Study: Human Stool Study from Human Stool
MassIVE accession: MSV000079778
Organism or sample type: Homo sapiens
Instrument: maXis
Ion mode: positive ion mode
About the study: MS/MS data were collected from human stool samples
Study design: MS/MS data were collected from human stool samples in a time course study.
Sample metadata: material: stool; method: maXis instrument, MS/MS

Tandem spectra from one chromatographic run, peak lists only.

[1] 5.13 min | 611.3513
180.1026;5  194.0829;6  289.1562;4  301.1571;16  302.1601;4  329.1524;11  343.1683;23  344.1770;56  345.1796;14  450.2456;3  468.2546;100  469.2583;35  470.2621;8  486.2638;4  593.3402;54  594.3440;24  595.3440;5  611.3495;7

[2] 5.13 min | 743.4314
130.0693;36  133.0870;91  155.0735;60  168.1056;38  175.0921;35  177.1114;100  180.1026;99  195.1263;38  199.0993;42  239.1522;32  261.1313;30  283.1796;33  303.1748;39  315.1736;37  434.2962;34  463.2697;33  740.8996;37  741.4029;32

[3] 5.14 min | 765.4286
133.0854;19  134.0879;8  155.0726;11  168.1017;8  177.1116;9  180.1011;19  213.1290;8  303.1678;10  393.2063;12  437.2420;10  481.2652;8  525.2908;14  569.3187;10  607.3000;11  762.4130;27  762.9249;17  763.4218;19  765.4291;100

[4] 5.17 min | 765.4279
113.0635;20  133.0861;32  137.0580;16  155.0711;15  166.0863;13  177.1125;33  180.1010;28  188.0900;13  221.1368;15  243.1214;16  415.1400;14  420.2460;12  437.2370;12  481.2680;17  762.9165;37  763.3775;14  763.4340;12  765.4248;100

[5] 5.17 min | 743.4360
126.0674;28  126.0903;35  133.0883;100  136.0769;42  137.0624;29  168.1030;33  180.1033;91  181.1047;38  201.0982;28  301.1597;29  322.1691;34  343.1800;42  361.1971;33  411.2961;32  454.1711;33  468.2478;48  593.3375;39  740.2752;35

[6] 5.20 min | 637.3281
155.0747;12  168.1051;9  180.1019;31  310.1289;9  330.1346;9  343.1649;55  344.1738;100  345.1799;32  458.1550;10  466.2545;11  468.2528;23  469.2639;32  484.2424;10  511.2590;11  512.2468;15  617.2780;9  635.3821;11  637.3305;48

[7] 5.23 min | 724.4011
166.0868;2  180.1027;5  303.1733;2  307.1315;5  308.1351;2  309.1484;3  410.2554;2  432.2094;2  470.2724;2  473.2184;3  474.2303;37  475.2314;11  476.2418;3  599.3152;72  600.3193;27  601.3193;5  722.3862;2  724.4006;100

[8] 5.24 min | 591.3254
180.1028;32  271.1441;16  272.1550;34  297.1613;33  298.1698;93  299.1757;17  343.1682;45  344.1731;32  345.1819;17  422.2489;14  423.2550;18  466.2387;100  467.2419;30  468.2523;19  469.2394;13  470.2634;13  589.3144;14  591.3254;94

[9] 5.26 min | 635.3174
343.1332;31  344.1357;6  344.1766;6  450.2044;3  492.2204;2  510.2304;100  511.2350;36  512.2383;7  635.3177;37

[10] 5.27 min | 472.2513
124.0770;3  168.0676;6  180.1042;100  181.1071;13  303.1750;18  304.1764;3  347.1646;18  348.1682;4  469.1733;2  470.1672;2

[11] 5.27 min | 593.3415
166.0866;5  180.1031;4  271.1471;2  285.1605;3  301.1574;4  325.1571;2  343.1697;56  344.1769;100  345.1833;57  346.1864;13  466.2371;4  467.2440;2  468.2552;67  469.2602;35  470.2693;41  471.2734;12  591.3243;5  593.3414;82

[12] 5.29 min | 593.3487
126.0939;2  166.0898;5  180.1056;3  271.1502;2  285.1659;3  303.1768;2  343.1734;50  344.1821;100  345.1888;73  346.1908;12  468.2600;17  469.2673;16  470.2778;100  471.2790;18  593.3488;36

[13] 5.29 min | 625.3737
180.1047;4  289.1606;5  301.1604;15  302.1642;4  329.1559;7  330.1586;2  343.1724;18  344.1800;49  345.1826;13  466.2432;7  467.2473;5  468.2599;100  469.2633;37  470.2679;8  593.3462;64  594.3510;33  595.3516;8  625.3765;4

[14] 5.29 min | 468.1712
175.0707;7  180.1051;46  242.1133;9  244.1283;29  245.1314;8  256.1291;14  257.1314;6  258.1450;17  286.1408;23  287.1424;5  303.1765;10  347.1692;9  362.1406;10  364.1201;18  390.1884;8  408.1466;11  432.1497;8  468.1701;100

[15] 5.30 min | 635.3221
156.0808;5  166.0876;4  180.1057;10  301.1636;4  343.1379;40  343.1694;10  344.1391;9  344.1808;16  359.1184;5  469.2663;9  508.2275;8  510.2341;100  511.2382;31  512.2432;7  513.2408;6  515.1862;4  615.2994;5  635.3246;33

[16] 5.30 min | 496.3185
180.1036;2  184.0768;16  207.1176;3  321.1284;2  373.2186;7  374.2160;3  398.3504;100  399.3519;20  399.4147;2  400.3517;5  416.3562;3

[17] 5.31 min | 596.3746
126.0949;9  166.0906;18  180.1062;9  285.1676;4  303.1783;6  343.1750;13  344.1826;37  345.1937;81  346.1947;39  347.1964;5  469.2681;6  470.2849;100  470.9958;4  471.2842;83  472.2848;13  593.3518;5  594.3544;5  596.3720;67

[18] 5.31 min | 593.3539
126.0948;8  166.0906;16  180.1063;8  285.1668;4  303.1783;6  327.1780;3  343.1748;24  344.1835;68  345.1938;84  345.8021;3  346.1942;34  468.2621;9  469.2693;9  470.2848;100  470.9953;4  471.2835;74  472.2846;4  593.3510;16

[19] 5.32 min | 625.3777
180.1070;4  289.1626;3  301.1630;17  302.1674;4  303.1755;3  329.1578;7  330.1588;3  343.1743;21  344.1823;48  345.1854;12  466.2468;7  467.2511;3  468.2625;100  469.2665;38  470.2671;10  593.3503;65  594.3531;30  595.3568;6

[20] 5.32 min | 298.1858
124.0792;38  126.0949;37  148.0783;18  152.0743;32  166.0903;90  178.0907;31  180.1057;41  211.1282;43  212.1355;39  213.1437;42  225.1450;37  227.1601;17  269.1388;18  270.1418;19  271.1522;33  272.1563;28  285.1678;100  286.1714;26

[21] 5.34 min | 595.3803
126.0949;9  166.0909;19  180.1064;10  303.1785;6  327.1788;4  343.1746;11  344.1826;30  345.1939;81  346.1951;41  347.1960;5  468.2629;4  469.2687;5  470.2852;100  470.9974;7  471.2846;84  472.2845;14  593.3494;7  595.3723;77

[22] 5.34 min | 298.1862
124.0789;26  126.0952;45  148.0799;16  152.0743;33  166.0903;78  178.0899;26  180.1061;42  211.1283;43  212.1351;40  213.1442;40  225.1438;34  226.1506;25  227.1588;15  270.1417;19  271.1512;28  272.1582;36  285.1674;100  286.1713;26

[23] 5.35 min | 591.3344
126.0953;4  166.0907;9  180.1067;5  303.1788;3  343.1753;10  344.1833;27  345.1936;76  468.2628;4  469.2701;4  470.2839;100  471.2828;3

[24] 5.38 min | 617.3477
148.0777;17  158.0959;12  190.0884;27  202.0885;46  315.1766;31  316.1742;13  327.1767;27  345.1920;20  367.1755;19  401.1529;20  470.2778;19  492.2612;67  493.2679;32  573.3602;19  595.3625;13  596.3687;12  615.3469;15  617.3508;100

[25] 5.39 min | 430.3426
118.0908;15  120.0828;14  128.0727;25  147.0395;16  161.1385;12  180.1077;14  182.0919;13  197.1445;16  206.1259;14  215.1510;14  231.1273;15  255.1382;14  268.1808;14  273.2323;19  282.1606;13  289.1609;27  304.1512;14  430.3439;100

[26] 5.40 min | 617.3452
148.0754;15  180.1060;14  190.0856;25  202.0893;71  245.1182;12  281.1679;17  315.1753;37  325.1560;13  327.1745;33  345.1857;14  367.1700;26  448.2681;10  470.2757;20  471.2838;11  492.2604;67  493.2674;35  595.3713;21  617.3431;100

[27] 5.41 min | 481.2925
145.1060;53  157.1040;38  173.1365;62  187.1519;40  197.1383;49  215.1483;41  227.1506;39  243.1453;62  245.1603;51  259.1758;38  309.1943;70  315.2402;100  323.2075;43  325.2250;47  327.2043;49  357.2519;39  369.2184;59  385.2484;39

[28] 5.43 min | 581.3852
150.0930;10  152.1120;8  156.0790;6  166.0898;8  180.1045;21  215.0907;6  229.1341;6  238.1473;6  330.1978;10  331.2079;40  332.2158;24  391.1658;8  416.1854;6  456.2971;100  457.3025;30  458.3062;10  579.3575;7  581.3847;71

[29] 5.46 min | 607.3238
134.0994;14  137.0616;9  150.0933;11  180.1060;41  182.0858;8  257.1699;100  258.1755;16  271.1483;8  301.1694;9  315.1775;14  423.2637;8  462.2341;9  464.2168;9  466.2452;20  468.2569;10  589.3090;13  605.3008;9  607.3312;9

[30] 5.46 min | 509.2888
107.0879;17  133.1021;17  144.0831;61  168.1040;37  180.1042;100  181.1096;26  206.0914;17  217.0999;23  285.1082;18  325.1175;17  344.1791;18  346.1531;19  351.1866;23  352.1801;17  365.1981;18  367.1737;18  490.2474;17  509.2846;18

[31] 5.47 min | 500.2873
120.0827;13  123.0456;18  129.1006;13  146.0595;15  161.1112;14  166.0893;23  180.1066;100  181.1058;30  194.0835;24  206.1217;55  208.1028;16  285.1843;15  329.1044;15  331.1198;16  343.1735;13  358.1531;17  375.1535;14  466.2537;15

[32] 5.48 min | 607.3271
120.0874;9  126.0932;9  134.0982;15  180.1055;100  181.1067;13  257.1703;61  258.1708;13  301.1324;10  301.1643;13  303.1761;55  315.1419;15  344.1761;9  464.2365;15  484.1857;9  589.3231;12  605.2501;8  605.3041;8  607.3290;12

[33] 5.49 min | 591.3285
126.0937;3  166.0900;5  180.1057;4  299.1457;4  299.1812;11  300.1898;21  301.1930;3  303.1784;3  343.1732;9  344.1814;20  345.1896;62  425.2783;5  466.2440;9  467.2467;3  468.2613;6  469.2662;4  470.2769;100

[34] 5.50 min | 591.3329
126.0939;4  166.0899;8  180.1042;4  299.1476;8  299.1818;10  300.1898;17  301.1927;3  303.1779;3  343.1743;10  344.1802;23  345.1893;78  425.2779;4  466.2456;15  467.2473;7  468.2581;6  469.2636;5  470.2771;100  591.3309;3

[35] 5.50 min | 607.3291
124.0810;12  164.0766;8  180.1056;100  181.1112;19  182.0866;8  257.1703;23  284.1235;9  301.1571;11  303.1769;51  304.1773;11  313.1265;13  315.1413;40  316.1439;11  420.2402;10  421.2431;9  422.2316;10  589.3246;13  607.3228;12

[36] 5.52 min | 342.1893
100.0780;61  108.0820;13  128.0742;22  129.0725;16  136.0815;40  152.0734;15  154.0886;50  156.0839;66  157.0867;13  164.0742;54  170.0841;12  180.1077;43  181.1034;54  182.1175;12  199.1119;100  210.0982;18  211.1227;12  342.1843;18

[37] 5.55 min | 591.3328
126.0938;4  166.0891;6  180.1060;5  299.1829;100  300.1867;25  301.1895;4  303.1766;3  343.1725;7  344.1813;18  345.1894;62  422.2538;4  423.2603;9  466.2474;8  467.2519;6  468.2605;4  469.2650;3  470.2776;88  591.3323;15

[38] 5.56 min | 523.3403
107.0521;36  136.0771;7  168.1060;10  180.1058;10  205.1011;8  236.1116;36  237.1181;9  250.1235;8  252.1055;11  273.1650;20  294.1187;100  295.1241;24  311.1497;13  340.1446;12  398.2515;20  400.1655;42  401.1678;16  523.3358;12

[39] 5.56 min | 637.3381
126.0946;21  166.0903;21  168.1024;20  180.1051;77  220.0994;18  230.0790;19  295.1516;16  330.1741;17  343.1730;50  344.1796;100  345.1847;30  357.1961;16  359.1349;25  468.2564;16  469.2148;20  510.2287;34  512.1974;16  637.3301;42

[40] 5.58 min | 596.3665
126.0949;4  166.0889;7  180.1051;5  299.1826;6  300.1845;9  301.1887;7  303.1769;2  343.1728;2  344.1805;5  345.1893;72  346.1917;16  347.1924;2  470.2767;100  471.2798;32  472.2825;6  593.3405;3  596.3649;25

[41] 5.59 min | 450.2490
100.0765;6  110.0725;6  126.0907;5  128.0731;7  156.0798;9  180.1027;8  250.1129;7  251.1214;8  273.2267;6  310.1352;12  325.1616;100  326.1647;24  327.1416;5  406.3156;6  430.3402;28  431.3428;21  432.3467;7  450.2520;9

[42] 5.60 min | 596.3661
126.0943;5  166.0892;9  180.1049;5  299.1816;4  300.1856;5  301.1870;5  303.1763;3  344.1794;6  345.1889;79  346.1920;20  347.1964;2  470.2757;100  471.2789;32  472.2831;7  593.3419;3  596.3657;28

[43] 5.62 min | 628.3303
150.0952;29  166.0863;30  168.1048;38  180.1048;80  196.0980;21  281.2325;27  303.1731;100  468.2592;50  469.2634;34  470.3436;23  488.3495;62  489.3476;28  502.2602;41  548.3756;22  593.3492;32  594.3522;32  595.3611;27  626.3158;23

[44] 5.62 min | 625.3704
166.0900;24  168.1048;27  180.1057;91  181.1103;35  301.1603;39  303.1774;68  343.1691;29  344.1808;63  397.2204;27  468.2588;89  469.2679;38  488.3466;28  502.2685;33  593.3472;74  594.3533;31  595.3430;24  622.0477;100  623.0460;45

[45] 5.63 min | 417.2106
126.0941;14  164.0682;7  168.1089;10  180.1040;22  192.1086;7  202.0844;8  204.1078;8  220.1023;13  221.1096;7  232.1016;46  246.1167;9  250.1107;7  264.1274;14  274.1064;9  292.1230;100  293.1267;12  295.1507;11  417.2046;9

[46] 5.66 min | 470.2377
126.0915;2  133.0676;3  138.0573;4  166.0531;3  168.1069;3  175.0839;2  178.0826;2  180.1041;10  263.1123;3  267.1170;2  284.1320;3  301.1465;2  317.1516;4  345.1512;100  346.1549;25  347.1610;4  348.1621;2  470.2330;2

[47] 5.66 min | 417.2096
120.0858;14  133.1009;17  162.0949;18  168.1041;22  176.1088;15  180.1047;51  190.0902;14  208.0937;21  216.1123;13  218.0840;15  232.0990;32  274.1135;17  282.1327;21  292.1211;100  294.1374;21  295.1499;61  357.1925;13  417.2121;13

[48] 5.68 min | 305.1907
120.0843;12  121.0871;10  124.9641;10  136.0758;15  163.0890;10  180.1054;100  181.1079;16  182.1146;20  192.0726;11  199.1479;10  206.0851;13  206.1703;16  214.1074;14  224.0592;11  237.0729;9  240.1310;13  244.1210;13  261.1431;11

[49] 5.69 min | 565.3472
180.1035;23  255.1523;15  287.1783;15  299.1800;11  300.1879;8  315.1750;100  316.1775;22  412.2676;24  422.2511;77  423.2555;32  424.2657;14  440.2632;21  441.2661;30  442.2760;13  547.3384;20  548.3388;14  563.3694;12  565.3474;13

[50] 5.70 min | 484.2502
126.0939;10  152.0725;13  164.0720;6  166.0885;7  168.1047;7  179.1337;5  180.1051;8  250.1520;5  258.1450;5  269.1344;5  299.1367;9  331.1701;29  332.1729;7  343.1762;7  359.1658;100  360.1656;22  361.1741;7  482.2824;6

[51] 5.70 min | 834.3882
99.0451;5  127.0996;4  180.0600;3  180.1040;100  181.1066;15  208.1000;3  213.1263;4  249.1281;3  305.1881;11  306.1964;5  353.1551;4  391.2215;3  418.2267;3  470.2782;3  530.1988;7  531.2040;9  532.2165;4  595.3618;3

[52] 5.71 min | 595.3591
166.0888;6  285.1630;8  286.1678;4  299.1795;48  300.1877;100  301.1910;22  344.1775;7  345.1860;48  346.1899;13  424.2676;4  425.2753;25  426.2783;9  468.2574;14  469.2608;7  470.2729;75  471.2771;23  593.3431;26  595.3589;44

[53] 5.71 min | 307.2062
107.0744;4  108.0816;4  110.0985;2  119.0877;3  120.0832;4  122.0981;65  123.1017;5  126.0929;6  136.1132;6  147.0841;3  164.1098;20  165.0983;4  180.1008;7  182.1203;100  183.1226;17  220.1381;3  247.1831;19  248.1870;3

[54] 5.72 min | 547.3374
126.0935;7  180.1032;8  225.1453;5  255.1534;5  271.1479;10  272.1543;31  273.1573;9  297.1637;35  298.1718;100  299.1732;25  300.1783;7  303.1830;5  420.2353;6  422.2490;60  423.2540;23  424.2601;10  545.3270;5  547.3362;46

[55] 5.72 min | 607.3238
124.0801;7  126.0934;5  180.1037;94  181.1093;13  182.0914;5  257.1662;9  299.1436;5  301.1589;9  303.1742;41  304.1796;6  315.1373;32  317.1545;100  318.1586;24  319.1676;10  330.1054;6  345.1444;6  482.2358;9  483.2310;5

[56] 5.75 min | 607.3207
124.0758;5  164.0731;4  168.1061;4  180.1033;100  181.1076;16  287.1429;4  301.1576;6  302.1586;7  303.1740;57  304.1759;11  313.1591;6  315.1379;10  317.1533;29  318.1572;7  330.1015;4  361.1849;4  482.2357;7  484.2472;4

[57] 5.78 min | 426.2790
122.0979;10  132.0849;6  134.0975;7  145.0683;6  150.0947;6  166.0866;8  168.1050;9  169.1035;7  173.1041;6  178.0862;7  180.1024;13  227.1525;9  300.1840;13  301.1918;100  302.1971;19  303.1700;9  389.1914;7  426.2791;55

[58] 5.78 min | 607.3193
124.0759;6  164.0714;3  180.1038;100  181.1062;11  182.0838;4  301.1558;3  303.1722;52  304.1750;11  315.1344;2  317.1509;7  347.1613;2  482.2308;2

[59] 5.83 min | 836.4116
126.0920;7  141.0576;7  155.0702;7  166.0938;6  180.1018;31  262.0893;6  293.1872;6  305.1909;6  343.1737;8  376.1635;9  419.1465;8  441.2107;7  534.2823;7  595.3631;9  711.3337;12  712.3344;8  712.3503;12  836.4105;100

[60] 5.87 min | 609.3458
124.0758;8  126.0911;4  168.1011;4  180.1019;100  181.1042;10  182.0814;4  303.1707;38  304.1740;9  317.1501;4  319.1649;4  343.1625;6  358.1897;4  359.1972;21  360.1991;5  466.2340;5  468.2539;5  484.2800;32  485.2825;10

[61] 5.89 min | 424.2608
107.0872;8  134.0929;11  136.0779;8  168.1026;14  180.1024;9  225.1322;8  227.1451;10  253.0485;13  256.1155;14  256.1415;8  285.1570;23  299.1752;21  300.1830;100  301.1551;7  301.1890;20  321.1046;7  345.1794;9  424.2627;8

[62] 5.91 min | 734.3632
126.0881;7  168.1000;11  180.1020;14  299.1425;8  302.1627;7  322.1270;13  430.2497;7  434.2318;8  439.1868;7  460.2325;8  470.2638;7  471.2090;100  472.2185;31  473.2221;10  596.2912;27  597.3050;9  598.2969;9  734.3635;76

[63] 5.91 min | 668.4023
164.0708;37  166.0863;33  168.1007;44  180.1014;95  194.1147;30  216.1001;76  217.0994;28  233.1245;86  234.1245;29  291.1724;28  329.1360;33  358.2151;100  383.1971;33  470.2771;32  509.2942;43  595.3538;35  650.3968;53  666.3033;36

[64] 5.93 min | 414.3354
112.0733;29  139.0556;19  153.0787;17  159.1174;17  161.1297;20  166.0839;21  168.1019;35  173.1315;18  174.0956;19  180.0997;34  203.0860;17  221.1475;18  229.1625;20  245.1096;18  274.1165;18  290.1473;25  301.1203;20  414.3309;100

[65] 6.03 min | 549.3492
227.1537;3  285.1597;3  299.1768;79  300.1858;100  301.1870;37  302.1901;5  424.2602;19  425.2672;30  426.2721;11  427.2751;3  549.3469;33

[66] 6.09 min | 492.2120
158.0596;25  161.1335;17  255.2085;15  273.2210;27  305.1289;19  306.1289;9  323.1388;29  349.1151;8  367.1293;100  368.1317;21  369.1359;9  383.2942;12  412.3219;15  430.3326;44  431.3327;19  472.3435;14  490.3512;24  492.2107;8

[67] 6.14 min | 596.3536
126.0934;8  166.0853;6  168.1062;10  180.1021;20  303.1740;7  332.1149;6  344.1694;9  345.1819;62  346.1789;22  467.2425;6  468.1685;5  468.2484;11  469.2486;6  470.2664;100  471.2702;31  472.2679;10  593.3276;7  596.3556;32

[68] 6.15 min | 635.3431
155.0703;17  166.0862;16  180.0986;72  182.0808;15  202.0862;35  204.0610;16  206.0774;16  293.1862;23  327.1678;34  329.1490;59  330.1475;21  331.1627;100  332.1650;16  343.1232;15  344.1740;24  513.2492;16  633.3153;27  635.3370;31

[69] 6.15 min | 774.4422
155.0719;6  180.0988;23  286.1454;6  296.1295;8  303.1697;8  306.1950;5  345.1750;13  357.1820;84  358.1792;11  470.2644;14  471.2724;6  482.2638;23  483.2765;5  490.3508;7  649.3560;50  650.3600;33  651.3768;7  774.4464;100

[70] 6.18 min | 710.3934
180.1028;13  293.1318;5  331.1646;13  343.1660;92  344.1689;20  345.1682;5  456.2483;24  457.2574;8  460.2243;6  461.2271;5  468.2482;21  469.2513;9  584.2963;4  585.3085;100  586.3106;36  587.3131;7  593.3425;4  710.3928;23

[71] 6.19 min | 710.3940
166.0892;8  180.1028;50  331.1618;13  343.1653;88  344.1673;26  404.2194;22  456.2469;39  458.2088;10  459.2148;12  460.2233;10  468.2509;25  469.2537;10  584.2986;14  585.3072;100  586.3135;35  587.3187;12  708.3807;12  710.3970;27

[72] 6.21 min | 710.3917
126.0927;13  168.1013;10  180.1015;86  181.1054;23  331.1647;21  343.1653;100  344.1751;18  404.2176;48  405.2187;17  456.2467;21  468.2471;17  470.2566;9  583.2862;16  584.2955;11  585.3076;75  586.3127;27  708.3792;18  710.3855;14

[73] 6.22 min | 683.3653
126.0937;16  168.1009;14  180.1000;21  194.1170;31  204.1003;26  220.0970;16  232.0977;17  250.1077;26  266.1030;100  267.1048;20  268.1189;43  293.1861;20  303.1700;47  319.2013;27  329.1796;13  333.1772;16  345.1751;13  391.1826;22

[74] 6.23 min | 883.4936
180.1001;14  194.1176;16  303.1689;10  343.1626;15  466.2309;37  467.2332;14  545.3533;35  589.3031;42  591.3181;100  592.3259;21  593.3384;25  595.3408;13  596.3622;11  633.3353;11  758.4072;11  760.4238;15  881.4810;38  883.4987;85
